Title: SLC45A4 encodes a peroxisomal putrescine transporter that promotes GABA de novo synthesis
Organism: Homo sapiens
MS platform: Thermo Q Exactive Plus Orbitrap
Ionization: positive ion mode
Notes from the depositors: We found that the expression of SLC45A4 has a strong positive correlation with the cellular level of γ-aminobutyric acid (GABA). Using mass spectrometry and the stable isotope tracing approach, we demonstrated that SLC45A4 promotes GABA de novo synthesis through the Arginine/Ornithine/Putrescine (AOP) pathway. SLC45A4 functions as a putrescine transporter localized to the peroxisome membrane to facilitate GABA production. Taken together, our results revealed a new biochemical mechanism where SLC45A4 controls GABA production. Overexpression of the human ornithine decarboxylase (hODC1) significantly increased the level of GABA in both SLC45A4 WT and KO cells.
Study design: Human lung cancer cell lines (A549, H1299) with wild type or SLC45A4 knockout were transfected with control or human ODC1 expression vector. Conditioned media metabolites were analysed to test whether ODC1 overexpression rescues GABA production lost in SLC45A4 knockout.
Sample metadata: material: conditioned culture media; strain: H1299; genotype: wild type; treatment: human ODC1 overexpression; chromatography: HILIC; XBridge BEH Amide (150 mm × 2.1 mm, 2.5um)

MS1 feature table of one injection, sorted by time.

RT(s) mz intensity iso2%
368 350.796 1.5e5 -
368 586.891 1.4e5 -
368 120.987 1.3e5 -
368 377.215 8.7e4 -
368 448.979 2.2e5 -
368 82.027 1.8e5 -
368 727.930 1.8e5 -
368 385.210 1.7e5 -
368 739.907 1.7e5 -
368 440.948 1.3e5 -
368 259.115 1.1e5 -
368 326.957 2.2e5 -
368 147.998 2.1e5 -
368 832.899 2.1e5 -
368 262.135 1.5e5 -
368 459.949 1.3e5 -
368 162.951 1.3e5 -
368 123.003 1.1e5 -
368 715.956 1.0e5 -
368 526.933 1.0e5 -
369 820.919 2.5e5 -
369 285.056 2.4e5 -
369 393.209 2.2e5 -
369 608.936 2.2e5 -
369 246.951 1.9e5 -
369 760.930 1.9e5 -
369 438.942 1.8e5 -
369 645.936 1.7e5 -
369 791.898 1.5e5 -
369 419.970 1.4e5 -
369 441.297 1.1e5 -
369 801.930 1.1e5 -
369 191.115 1.1e5 -
369 666.001 2.7e5 -
369 358.945 2.6e5 -
369 271.981 2.3e5 -
369 744.979 2.1e5 -
369 106.046 1.8e5 -
369 719.928 1.4e5 -
369 486.976 1.4e5 -
369 674.943 2.1e5 -
369 561.484 1.9e5 -
369 748.004 1.7e5 -
369 482.906 1.4e5 -
369 206.040 1.4e5 -
369 745.614 1.3e5 -
369 420.993 1.2e5 -
369 356.913 1.1e5 -
370 666.946 2.7e5 -
370 599.993 2.4e5 -
370 777.969 2.4e5 -
370 697.914 2.2e5 -
370 436.013 2.1e5 -
370 920.463 2.0e5 -
370 952.941 2.0e5 -
370 914.903 1.4e5 -
370 604.954 1.1e5 -
370 850.442 2.3e5 -
370 130.958 2.2e5 -
370 520.968 1.7e5 -
370 404.973 1.6e5 -
370 802.019 1.6e5 -
370 689.962 1.4e5 -
370 481.916 1.4e5 -
370 896.001 1.4e5 -
370 326.913 1.3e5 -
370 625.944 2.7e5 -
370 660.964 2.4e5 -
370 854.999 2.2e5 -
370 934.967 2.2e5 -
370 818.970 2.2e5 -
370 492.908 2.0e5 -
370 754.009 1.8e5 -
370 493.013 1.6e5 -
371 789.948 2.5e5 -
371 631.004 2.5e5 -
371 686.436 2.4e5 -
371 465.207 2.4e5 -
371 351.209 2.3e5 -
371 672.006 1.3e5 -
371 498.990 2.5e5 -
371 787.958 2.4e5 -
371 604.923 2.2e5 -
371 814.501 2.0e5 -
371 943.923 1.9e5 -
371 574.911 1.9e5 -
371 353.976 1.8e5 -
371 252.981 1.8e5 -
371 845.024 1.7e5 -
371 993.008 1.6e5 -
371 679.516 1.5e5 -
371 912.954 1.5e5 -
371 212.004 1.5e5 -
371 965.936 1.3e5 -
371 960.964 2.4e5 -
371 765.989 2.3e5 -
371 350.792 2.2e5 -
371 528.960 2.1e5 -
371 806.990 2.1e5 -
371 520.483 2.0e5 -
371 867.481 1.9e5 -
371 570.958 1.8e5 -
371 543.942 1.8e5 -
371 190.003 1.6e5 -
371 602.485 1.5e5 -
371 432.717 1.3e5 -
371 862.424 1.3e5 -
371 478.980 1.2e5 -
371 955.907 1.0e5 -
372 656.914 2.3e5 -
372 322.970 1.3e5 -
372 344.228 1.2e5 -
372 768.438 2.2e5 -
372 662.975 1.9e5 -
372 756.949 1.6e5 -
372 696.469 1.2e5 -
372 299.009 1.2e5 -
372 674.943 2.6e5 -
372 705.956 2.5e5 -
372 707.946 2.3e5 -
372 348.896 2.1e5 -
372 830.951 2.1e5 -
372 879.463 2.0e5 -
372 486.488 1.8e5 -
372 809.440 1.8e5 -
372 244.910 1.3e5 -
372 724.987 2.6e5 -
372 379.992 2.6e5 -
372 256.987 2.3e5 -
372 351.209 2.2e5 -
372 908.483 2.1e5 -
372 266.892 2.0e5 -
372 518.990 2.0e5 -
372 672.997 1.8e5 -
372 337.967 1.7e5 -
372 408.960 1.6e5 -
372 326.913 1.5e5 -
372 871.950 1.5e5 -
372 632.928 1.3e5 -
372 433.291 1.2e5 -
373 461.995 2.7e5 -
373 284.994 1.6e5 -
373 739.417 1.4e5 -
373 610.961 1.2e5 -
373 505.983 1.1e5 -
373 543.998 2.1e5 -
373 584.943 2.0e5 -
373 891.442 1.7e5 -
373 148.023 1.6e5 -
373 321.981 1.5e5 -
373 287.146 1.3e5 -
373 520.968 1.2e5 -
373 883.934 1.0e5 -
373 111.055 9.4e4 -
373 582.273 2.5e5 -
373 604.954 1.8e5 -
373 645.435 1.8e5 -
373 727.929 1.7e5 -
373 377.946 1.5e5 -
373 435.988 1.4e5 -
374 810.917 2.2e5 -
374 350.791 2.0e5 -
374 437.236 1.7e5 -
374 682.972 1.5e5 -
374 304.074 1.4e5 -
374 432.716 1.2e5 -
374 128.907 1.1e5 -
374 189.970 2.5e5 -
374 686.925 2.3e5 -
374 262.135 1.7e5 -
374 169.980 1.5e5 -
374 259.115 1.4e5 -
374 345.988 1.3e5 -
374 306.160 9.8e4 -
374 861.921 2.6e5 -
374 269.143 2.6e5 -
374 222.071 2.6e5 -
374 604.433 1.7e5 -
374 74.919 1.0e5 -
374 313.257 9.8e4 -
375 779.917 2.6e5 -
375 301.141 1.7e5 -
375 532.952 1.3e5 -
375 504.888 1.3e5 -
375 504.950 9.4e4 -
375 393.297 2.7e5 -
375 870.938 2.3e5 -
375 366.139 2.3e5 -
375 564.910 2.0e5 -
375 331.209 1.4e5 -
375 625.942 1.3e5 -
375 481.917 1.3e5 -
375 225.205 1.2e5 -
375 608.936 1.2e5 -
375 329.168 9.9e4 -
375 377.215 8.3e4 -
375 646.912 2.5e5 -
375 482.906 2.3e5 -
375 633.942 1.6e5 -
375 338.108 1.6e5 -
375 740.895 1.5e5 -
375 648.891 1.4e5 -
375 191.115 1.4e5 -
375 519.969 1.3e5 -
375 872.918 1.3e5 -
375 698.905 9.0e4 -
375 289.162 8.4e4 -
375 438.942 2.7e5 -
375 626.910 2.2e5 -
375 155.964 2.1e5 -
375 277.089 1.7e5 -
375 289.126 1.7e5 -
375 534.899 1.1e5 -
375 236.933 8.8e4 -
375 714.930 8.7e4 -
376 492.908 1.9e5 -
376 544.907 1.9e5 -
376 321.950 1.9e5 -
376 708.912 1.6e5 -
376 281.957 1.4e5 -
376 322.970 1.3e5 -
376 710.890 1.1e5 -
376 157.084 1.1e5 -
376 440.948 1.0e5 -
376 602.948 2.1e5 -
376 156.042 1.8e5 -
376 251.953 1.8e5 -
376 189.074 1.6e5 -
376 668.893 1.6e5 -
376 306.884 9.1e4 -
376 107.967 2.3e5 -
376 284.947 1.6e5 -
376 586.890 1.4e5 -
376 399.178 1.3e5 -
376 223.008 8.1e4 -
376 211.960 7.6e4 -
376 166.017 6.9e4 -
377 268.861 2.6e5 -
377 522.924 2.5e5 -
377 438.917 1.7e5 -
377 360.924 1.1e5 -
377 566.889 1.0e5 -
377 319.137 9.6e4 -
377 177.135 2.5e5 -
377 356.913 1.6e5 -
377 628.888 1.5e5 -
377 242.100 1.4e5 -
377 285.142 1.4e5 -
377 323.002 1.2e5 -
377 790.914 1.2e5 -
377 520.920 1.2e5 -
377 177.038 1.2e5 -
377 263.985 1.0e5 -
377 202.944 9.7e4 -
377 303.142 9.2e4 -
377 252.953 8.6e4 -
377 241.116 1.7e5 -
377 172.058 1.4e5 -
377 237.967 1.3e5 -
377 262.113 1.1e5 -
377 308.933 8.7e4 -
377 599.854 7.7e4 -
377 187.094 7.6e4 -
378 419.971 1.3e5 -
378 208.939 7.0e4 -
378 619.882 2.5e5 -
378 218.108 2.2e5 -
378 215.978 1.9e5 -
378 274.936 1.8e5 -
378 92.037 1.4e5 -
378 462.904 2.3e5 -
378 286.126 1.4e5 -
378 245.136 1.3e5 -
378 484.886 1.1e5 -
378 242.962 8.7e4 -
378 377.178 7.2e4 -
378 115.123 6.4e4 -
379 269.135 1.2e5 -
379 228.121 1.0e5 -
379 466.980 9.5e4 -
379 243.120 8.6e4 -
379 380.875 8.2e4 -
379 240.981 7.0e4 -
379 333.188 6.6e4 -
379 400.903 2.2e5 -
379 198.951 1.3e5 -
379 217.973 9.5e4 -
379 509.293 4.5e4 -
379 526.884 1.5e5 -
379 548.865 1.3e5 -
379 465.267 6.2e4 -
379 442.901 4.6e4 -
380 524.904 2.2e5 -
380 144.928 1.7e5 -
380 546.886 1.6e5 -
380 422.885 1.4e5 -
380 313.235 1.3e5 -
380 486.865 1.2e5 -
380 290.853 8.1e4 -
380 424.865 7.7e4 -
380 227.187 7.3e4 -
380 716.829 6.2e4 -
380 317.925 5.8e4 -
380 405.186 5.6e4 -
380 302.974 2.2e5 -
380 209.261 1.9e5 -
380 402.883 1.6e5 -
380 340.882 1.5e5 -
380 252.929 1.5e5 -
380 104.108 1.3e5 -
380 163.907 6.3e4 -
380 248.170 6.1e4 -
380 161.165 5.6e4 -
380 243.971 4.8e4 -
380 123.100 4.4e4 -
380 94.066 4.4e4 -
380 104.960 2.5e5 -
380 464.883 1.1e5 -
380 199.094 6.3e4 -
380 207.237 6.0e4 -
380 319.896 5.0e4 -
380 152.203 1.2e5 -
380 208.255 5.3e4 -
381 129.139 1.2e5 -
381 212.936 1.4e5 -
381 632.848 8.6e4 -
381 200.947 5.6e4 -
381 147.169 5.1e4 -
381 610.866 5.0e4 -
381 330.872 4.6e4 -
381 169.170 4.5e4 -
382 358.919 1.8e5 -
382 333.152 1.1e5 -
382 127.123 6.6e4 -
382 253.924 5.9e4 -
382 279.939 4.9e4 -
382 345.911 5.7e4 -
383 239.947 1.0e5 -
383 112.112 7.1e4 -
383 319.137 1.1e5 -
383 323.929 7.1e4 -
383 614.938 6.6e4 -
383 538.881 5.1e4 -
383 556.910 4.9e4 -
384 224.882 1.4e5 -
384 550.910 6.1e4 -
384 363.163 5.3e4 -
384 591.938 1.7e5 -
384 286.942 6.8e4 -
385 275.110 1.7e5 -
387 134.118 5.4e4 -
388 181.170 1.3e5 -
389 96.056 5.3e4 -
389 160.181 5.1e4 -
389 155.082 5.0e4 -
391 216.028 8.0e4 -
394 335.182 5.2e4 -
394 401.207 1.1e5 -
396 177.143 5.2e4 -
397 419.275 2.0e5 -
397 550.912 9.6e4 -
397 610.932 7.9e4 -
397 611.944 5.9e4 -
397 533.884 5.6e4 -
397 567.939 4.9e4 -
397 574.912 1.1e5 -
397 183.062 4.6e4 -
399 203.934 1.5e5 -
399 114.055 4.5e4 -
400 184.046 9.7e4 -
400 135.048 6.3e4 -
400 100.051 7.4e4 -
402 176.005 5.4e4 -
402 111.017 4.8e4 -
403 121.072 5.6e4 -
403 181.015 1.4e5 -
403 247.885 5.6e4 -
404 584.357 5.8e4 -
405 111.067 7.8e4 -
405 291.972 5.0e4 -
405 437.291 4.7e4 -
405 231.084 2.1e5 -
406 564.360 4.4e4 -
407 101.071 1.9e5 -
407 178.994 6.0e4 -
407 159.970 1.1e5 -
407 183.010 6.3e4 -
408 158.013 5.4e4 -
408 141.984 1.5e5 -
408 167.049 1.2e5 -
408 550.913 5.4e4 -
409 146.093 7.9e4 -
409 162.113 2.6e5 -
409 204.994 1.3e5 -
409 316.197 5.2e4 -
411 400.254 4.4e4 -
411 156.088 4.4e4 -
411 185.022 8.1e4 -
411 222.113 4.4e4 -
412 200.034 6.5e4 -
